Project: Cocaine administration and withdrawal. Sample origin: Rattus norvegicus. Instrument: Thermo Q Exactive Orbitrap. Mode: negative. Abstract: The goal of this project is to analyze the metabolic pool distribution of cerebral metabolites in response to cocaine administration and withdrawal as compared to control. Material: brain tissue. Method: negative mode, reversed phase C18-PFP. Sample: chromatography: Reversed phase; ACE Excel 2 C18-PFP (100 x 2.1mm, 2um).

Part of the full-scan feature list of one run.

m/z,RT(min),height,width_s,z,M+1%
147.0,0.59,1.2e6,2,1,6
117.0,0.59,3.0e5,2,1,5
259.0,0.59,2.2e5,2,1,9
357.0,0.59,2.1e5,2,-,-
133.0,0.59,1.8e5,3,1,5
129.0,0.59,1.8e5,2,1,9
454.8,0.59,1.1e5,2,-,-
440.8,0.59,9.4e4,2,1,14
96.9,0.60,9.0e5,2,1,1
171.0,0.60,7.2e5,3,1,5
268.9,0.60,6.1e5,2,1,4
292.9,0.60,5.6e5,2,-,-
366.8,0.60,4.9e5,2,1,5
390.8,0.60,1.9e5,2,-,-
343.0,0.60,1.5e5,2,-,-
145.0,0.60,1.3e5,3,-,-
464.6,0.60,9.0e4,2,-,-
101.0,0.60,6.3e4,2,-,-
495.7,0.60,6.3e4,2,1,14
488.6,0.60,6.1e4,2,-,-
103.0,0.60,5.8e4,3,1,4
300.1,0.60,1.7e5,2,1,12
397.9,0.60,1.4e5,2,-,-
430.9,0.60,1.3e5,3,-,-
174.1,0.60,9.6e4,3,-,-
531.7,0.60,7.8e4,2,-,-
629.6,0.60,5.9e4,2,-,-
238.0,0.61,1.8e5,2,-,-
188.1,0.61,8.6e4,2,-,-
336.0,0.61,6.4e4,2,-,-
289.1,0.61,6.0e4,4,-,-
146.0,0.62,2.6e6,2,-,-
333.1,0.62,2.1e6,2,1,10
244.0,0.62,4.2e5,2,-,-
140.0,0.62,2.4e5,2,1,4
132.0,0.62,2.1e5,2,-,-
258.1,0.62,1.8e5,2,-,-
102.0,0.62,1.7e5,2,-,-
287.0,0.62,1.1e5,2,-,-
157.0,0.62,8.6e4,2,-,-
561.8,0.62,8.2e4,1,-,-
128.1,0.62,8.0e4,3,-,-
426.9,0.62,8.0e4,2,1,14
281.1,0.62,7.9e4,2,-,-
518.9,0.62,5.9e4,3,-,-
469.8,0.62,1.6e5,2,1,16
329.0,0.62,1.2e5,2,-,-
475.8,0.62,8.2e4,2,1,30
195.0,0.63,1.4e6,2,1,9
218.1,0.63,1.4e5,2,-,-
390.9,0.63,9.0e4,2,-,-
165.1,0.64,2.9e5,2,-,-
135.0,0.64,1.9e5,2,-,-
245.0,0.65,2.2e5,2,1,13
104.0,0.65,1.9e5,2,-,-
131.0,0.65,9.8e4,3,-,-
236.1,0.65,7.8e4,2,1,27
208.0,0.65,6.1e4,2,-,-
606.1,0.65,5.8e4,2,1,34
89.0,0.66,8.6e5,2,-,-
214.0,0.66,7.7e5,2,1,7
124.0,0.66,4.8e5,4,-,-
88.0,0.66,2.6e5,2,-,-
267.0,0.66,5.9e4,4,-,-
145.0,0.66,2.2e5,3,-,-
291.0,0.66,7.0e4,2,-,-
284.1,0.66,6.0e4,3,-,-
118.0,0.67,6.3e5,2,-,-
305.1,0.67,2.1e5,2,1,24
393.7,0.67,1.1e5,2,1,32
318.0,0.67,9.7e4,3,-,-
401.0,0.67,8.3e4,2,1,35
304.1,0.67,8.1e4,3,-,-
260.9,0.67,6.4e4,4,-,-
298.1,0.68,3.3e5,2,1,18
365.3,0.68,2.0e5,2,-,-
286.1,0.68,1.2e5,2,-,-
268.0,0.68,7.5e4,2,-,-
394.0,0.68,7.3e4,4,-,-
179.0,0.68,2.1e6,2,1,6
186.1,0.68,9.9e5,2,1,9
366.1,0.68,5.6e5,2,1,19
359.0,0.68,4.3e5,2,1,17
185.1,0.68,3.3e5,2,-,-
119.0,0.68,2.2e5,2,1,9
325.1,0.68,2.1e5,2,1,25
161.0,0.68,2.0e5,3,1,7
373.1,0.68,1.8e5,3,1,22
332.1,0.68,1.5e5,2,-,-
113.0,0.68,1.2e5,2,-,-
184.1,0.68,9.5e4,2,-,-
117.0,0.68,8.5e4,4,-,-
279.0,0.68,6.7e4,4,-,-
372.1,0.68,6.5e4,3,-,-
232.1,0.68,6.2e4,2,-,-
403.0,0.68,6.2e4,2,-,-
388.0,0.68,5.9e4,2,-,-
435.9,0.68,5.9e4,2,-,-
101.0,0.69,1.4e5,3,1,13
404.0,0.69,1.1e5,2,1,39
397.0,0.69,9.4e4,2,-,-
143.0,0.69,7.6e4,2,-,-
93.0,0.69,7.0e4,2,-,-
225.0,0.69,6.3e4,2,-,-
344.0,0.70,2.7e5,2,1,18
164.0,0.70,2.6e5,2,1,16
87.0,0.70,2.2e5,2,-,-
351.1,0.70,1.6e5,2,-,-
128.0,0.70,3.4e5,2,-,-
308.1,0.70,1.8e5,2,-,-
376.1,0.70,1.4e5,2,-,-
315.1,0.70,1.1e5,2,-,-
155.1,0.70,1.1e5,3,-,-
353.1,0.70,6.5e4,2,-,-
173.1,0.71,3.6e5,2,1,9
357.0,0.71,1.1e5,2,-,-
347.0,0.71,7.9e4,2,-,-
670.7,0.72,8.7e4,2,-,-
540.6,0.72,5.9e4,1,-,-
167.0,0.72,4.9e6,2,1,7
335.0,0.72,2.0e6,2,1,13
502.6,0.72,1.0e5,2,-,-
135.0,0.73,4.5e5,2,1,5
154.0,0.73,3.8e5,4,-,-
91.0,0.73,2.4e6,2,1,3
509.0,0.73,5.3e5,2,1,22
515.1,0.73,1.2e5,3,1,30
183.0,0.73,6.0e4,2,-,-
161.0,0.74,1.9e5,3,1,8
953.9,0.74,8.7e4,2,1,46
612.0,0.74,7.6e4,2,1,36
221.1,0.74,6.9e4,3,-,-
341.0,0.75,7.7e5,3,1,14
682.9,0.75,5.3e5,2,1,25
496.1,0.75,2.8e5,3,1,19
786.0,0.75,1.0e5,2,1,35
386.9,0.75,7.7e4,3,-,-
114.0,0.75,4.1e5,2,1,10
253.1,0.81,1.5e6,2,1,9
507.0,0.81,2.0e5,2,1,16
299.1,0.81,6.0e4,2,1,16
427.1,0.81,8.2e4,2,1,21
173.1,0.82,1.2e5,3,-,-
341.1,0.83,1.8e5,3,1,13
677.1,0.83,1.0e5,3,1,27
845.0,0.84,6.7e4,3,1,33
503.1,0.84,1.3e6,4,1,19
549.0,0.84,7.2e4,4,1,25
389.1,0.87,9.6e4,2,1,21
116.0,0.87,5.0e5,2,1,6
179.0,0.89,1.3e5,2,1,9
304.1,0.92,1.1e5,3,1,11
151.0,0.94,4.0e5,2,1,9
817.0,0.94,1.2e5,2,1,35
665.0,0.94,6.0e5,3,1,27
382.2,0.94,2.8e5,2,1,15
503.2,0.95,1.4e5,3,1,24
415.2,0.97,1.6e5,4,1,19
665.1,1.01,6.0e5,3,1,25
283.1,1.01,8.7e4,2,1,14
363.0,1.04,6.7e4,2,1,14
181.0,1.05,1.3e5,3,1,8
192.0,1.07,8.9e4,2,-,-
151.0,1.08,5.8e5,2,1,7
148.0,1.09,1.7e5,3,1,8
979.1,1.09,1.2e5,2,1,53
349.2,1.09,9.5e4,3,1,17
976.0,1.10,6.0e4,2,1,47
827.1,1.15,1.1e6,5,1,29
183.0,1.15,6.9e4,3,-,-
755.1,1.17,1.5e5,3,1,28
168.1,1.25,6.7e4,2,1,14
989.2,1.31,2.0e6,4,1,36
242.1,1.32,1.3e5,2,-,-
737.3,1.38,1.7e5,2,1,25
236.1,1.38,9.6e4,2,1,7
130.0,1.39,5.5e5,2,1,7
818.4,1.39,4.4e5,2,1,31
899.4,1.40,4.7e5,2,1,29
278.1,1.41,3.2e5,2,1,11
980.4,1.41,2.7e5,3,1,37
557.0,1.41,2.2e5,2,1,18
318.0,1.41,8.6e4,2,1,14
243.0,1.43,1.4e6,2,1,12
486.9,1.43,6.1e5,2,1,21
111.0,1.43,4.6e5,2,-,-
133.1,1.44,8.5e5,2,1,9
377.0,1.44,7.1e4,2,1,19
130.1,1.45,9.1e5,2,1,7
374.0,1.45,9.5e4,2,1,15
179.1,1.45,6.1e4,2,1,10
462.0,1.45,1.0e5,1,1,24
310.1,1.46,6.3e4,2,1,17
218.1,1.47,1.6e6,2,1,10
437.0,1.47,4.5e5,2,1,19
232.0,1.47,8.4e4,2,1,9
384.1,1.49,7.3e4,2,1,17
247.1,1.50,8.4e4,2,1,11
443.2,1.51,2.5e5,2,1,25
405.2,1.56,3.1e5,2,1,18
673.1,1.57,1.4e5,2,1,31
267.1,1.57,2.8e6,2,1,13
535.0,1.57,3.7e5,2,1,25
802.8,1.57,2.4e5,1,1,47
275.1,1.57,1.2e5,2,1,16
697.0,1.58,8.5e4,1,1,30
429.1,1.59,1.5e5,2,1,20
283.1,1.60,1.8e5,3,1,12
380.2,1.60,1.8e5,2,1,22
282.1,1.62,8.0e5,2,-,-
412.1,1.62,9.7e4,2,1,21
170.0,1.62,8.5e4,2,1,13
565.1,1.62,6.8e4,2,-,-
203.0,1.63,8.7e4,2,1,9
210.0,1.68,1.4e5,2,1,14
274.1,1.68,1.0e5,2,1,16
933.4,1.69,5.8e4,2,1,47
369.1,1.72,1.5e5,2,1,21
416.2,1.77,8.5e4,2,1,24
267.1,1.78,6.9e4,2,1,16
369.1,1.80,1.4e5,2,1,22
292.1,1.81,6.0e5,2,1,14
584.5,1.81,1.1e5,2,-,-
585.1,1.82,4.9e5,2,1,30
207.1,1.82,7.7e4,2,-,-
900.0,1.82,7.1e4,2,1,47
233.0,1.84,4.7e5,2,1,9
296.1,1.86,9.4e4,2,1,14
364.2,1.86,6.1e4,2,1,22
411.1,1.89,7.5e4,2,1,17
172.1,1.93,1.1e6,2,1,9
171.2,1.94,7.8e4,2,-,-
188.1,1.94,7.5e4,2,1,11
549.2,1.94,7.3e4,2,1,23
368.1,1.95,7.5e4,2,-,-
164.1,1.96,1.2e6,2,1,10
274.0,1.96,3.8e5,2,1,11
434.1,1.97,7.4e4,2,1,23
217.1,1.97,1.1e5,2,1,9
345.1,2.03,9.4e4,2,1,16
258.1,2.07,1.6e5,2,1,15
235.1,2.07,6.8e4,2,-,-
518.3,2.08,2.9e5,2,1,27
188.0,2.12,3.3e5,2,1,12
326.1,2.12,2.8e5,2,1,16
515.0,2.12,1.1e5,2,1,37
653.0,2.13,6.1e4,2,1,33
518.2,2.15,8.7e4,2,1,28
683.0,2.15,7.7e4,2,1,30
874.9,2.15,5.8e4,2,1,29
356.2,2.16,1.5e6,2,1,18
712.9,2.16,6.6e5,2,1,36
564.9,2.17,4.7e5,2,1,31
722.0,2.17,1.2e5,1,1,35
712.2,2.17,1.2e5,2,-,-
208.1,2.17,3.3e6,2,1,13
416.3,2.17,2.9e5,2,-,-
648.4,2.17,1.1e5,2,1,64
564.2,2.17,1.1e5,2,-,-
395.3,2.17,6.0e4,2,1,28
417.1,2.18,6.7e5,2,1,26
365.1,2.18,4.5e5,2,1,19
207.2,2.18,3.8e5,1,-,-
573.9,2.18,1.8e5,2,1,34
549.2,2.19,1.0e5,2,1,20
412.1,2.19,2.7e5,2,1,37
272.1,2.19,1.1e5,2,1,13
411.3,2.19,8.7e4,2,-,-
312.2,2.19,7.9e4,2,1,17
568.8,2.19,7.6e4,1,1,40
638.4,2.19,6.9e4,2,1,38
203.1,2.20,2.8e6,2,1,14
407.0,2.20,8.2e5,2,1,28
544.1,2.20,2.3e5,2,1,38
633.3,2.20,1.6e5,2,1,56
406.4,2.20,9.7e4,4,-,-
427.2,2.20,6.6e4,2,1,31
429.2,2.21,6.5e4,3,1,38
721.8,2.21,6.1e4,2,-,-
241.1,2.21,3.7e5,2,1,11
444.9,2.21,8.9e4,1,1,29
483.1,2.21,6.5e4,2,1,35
356.1,2.24,1.7e5,2,1,19
701.6,2.28,9.3e4,2,1,25
249.1,2.29,2.3e5,2,1,14
194.0,2.31,3.7e5,2,1,11
444.1,2.41,7.6e4,2,1,26
269.1,2.42,6.3e4,2,1,14
224.1,2.45,8.4e4,2,-,-
231.1,2.45,7.9e4,2,1,14
275.1,2.47,1.2e5,2,1,17
414.1,2.61,2.3e5,4,1,25
389.1,2.64,3.1e5,2,1,21
225.2,2.67,6.7e4,20,1,16
446.2,2.73,8.8e4,2,1,18
401.2,2.73,1.2e5,2,-,-
414.1,2.74,2.3e5,2,1,25
814.9,2.74,7.3e4,2,1,45
187.0,2.75,1.1e5,2,1,9
400.2,2.77,5.7e5,2,-,-
800.9,2.77,1.7e5,2,1,39
739.1,2.83,2.4e5,2,1,26
419.1,2.90,1.0e5,2,1,21
471.2,2.90,6.2e4,2,1,19
820.9,2.91,9.4e4,2,1,45
620.1,2.91,7.2e4,2,1,53
822.9,2.91,6.1e4,2,1,31
198.0,2.92,4.5e6,2,1,12
200.0,2.92,1.4e6,2,1,11
396.8,2.92,1.0e6,2,1,30
398.9,2.92,6.6e5,2,1,27
818.9,2.92,8.3e4,2,1,57
738.1,2.92,7.9e4,1,1,31
736.1,2.93,1.8e5,2,1,43
443.9,2.93,1.2e5,1,-,-
371.1,2.93,6.2e4,2,1,37
360.1,2.94,5.9e5,4,1,23
245.1,2.94,4.7e5,2,1,15
605.9,2.94,2.3e5,2,1,34
362.1,2.94,2.2e5,4,1,17
783.4,2.94,1.2e5,2,1,36
491.0,2.94,1.0e5,2,1,28
537.1,2.94,9.6e4,2,1,33
607.9,2.94,8.3e4,2,1,28
898.0,2.94,7.3e4,2,1,55
720.9,2.94,2.8e5,3,1,43
723.0,2.95,1.8e5,3,1,40
735.9,3.00,5.9e4,2,1,38
255.1,3.01,7.0e5,2,1,15
751.0,3.01,2.4e5,2,1,40
970.1,3.07,6.3e4,2,1,43
970.3,3.08,9.5e4,3,1,29
265.1,3.09,3.2e5,2,1,15
293.1,3.10,1.1e5,2,1,18
226.0,3.13,1.3e5,2,1,17
244.0,3.14,8.7e5,2,1,12
486.8,3.14,2.8e5,2,1,36
484.8,3.14,1.5e5,2,-,-
242.0,3.15,9.5e5,2,1,14
488.8,3.15,1.3e5,2,1,23
486.1,3.15,9.2e4,2,-,-
509.1,3.15,7.9e4,2,1,25
528.3,3.15,1.5e5,2,1,27
337.1,3.28,6.5e4,2,1,27
935.7,3.42,1.7e5,4,-,-
935.0,3.42,1.3e5,4,1,34
935.2,3.43,1.7e5,5,-,-
895.2,3.45,2.2e5,2,1,26
850.6,3.46,1.9e5,2,1,32
952.2,3.46,1.2e5,2,1,21
596.6,3.46,6.2e4,2,-,-
849.6,3.53,1.1e5,3,-,-
748.0,3.58,6.5e4,2,-,-
798.8,3.59,1.1e5,2,1,6
799.3,3.60,6.4e4,3,1,10
451.4,3.62,1.2e5,2,1,27
513.1,3.62,9.5e4,2,1,43
112.0,3.71,1.7e5,273,-,-
881.6,3.73,1.0e5,2,1,14
830.9,3.79,6.8e4,2,-,-
869.5,3.82,8.9e4,2,1,57
457.2,3.83,6.0e4,3,1,29
665.8,3.84,7.1e4,2,-,-
795.9,3.90,6.7e4,3,-,-
596.9,3.92,8.0e4,2,-,-
796.4,3.92,6.1e4,2,1,8
647.7,3.93,8.5e4,3,1,12
930.6,4.03,6.8e4,3,-,-
158.2,4.08,2.4e6,2,1,10
157.3,4.08,5.4e5,2,-,-
156.3,4.08,6.9e4,2,-,-
487.3,4.11,1.0e6,2,1,25
243.2,4.11,3.3e5,2,1,6
509.3,4.11,1.1e5,3,1,30
976.4,4.11,7.2e4,2,1,25
283.2,4.13,1.7e5,2,1,18
444.2,4.18,1.3e5,2,1,29
285.2,4.40,3.9e5,2,1,17
471.3,4.45,7.5e4,2,1,26
444.3,4.45,7.4e4,2,1,32
309.3,4.45,6.3e4,2,1,17
943.8,4.49,6.1e4,2,1,34
471.3,4.52,1.4e5,2,1,26
333.2,4.53,1.4e5,2,1,22
335.2,4.62,1.1e5,2,1,13
293.1,4.66,5.4e5,2,1,19
311.3,4.66,7.3e5,2,1,21
333.2,4.66,6.9e4,2,-,-
155.2,4.66,6.6e4,2,-,-
243.2,4.69,1.5e5,2,1,14
305.1,4.70,6.0e4,2,1,19
422.3,4.73,6.1e4,2,1,21
380.0,4.81,1.2e5,2,1,33
382.0,4.81,6.8e4,2,-,-
422.3,4.82,1.3e5,2,1,30
313.3,4.87,3.4e5,2,1,19
277.2,4.87,7.0e4,2,1,14
361.3,4.88,6.8e4,2,1,25
190.2,4.90,6.3e6,2,1,11
189.4,4.91,1.4e6,2,-,-
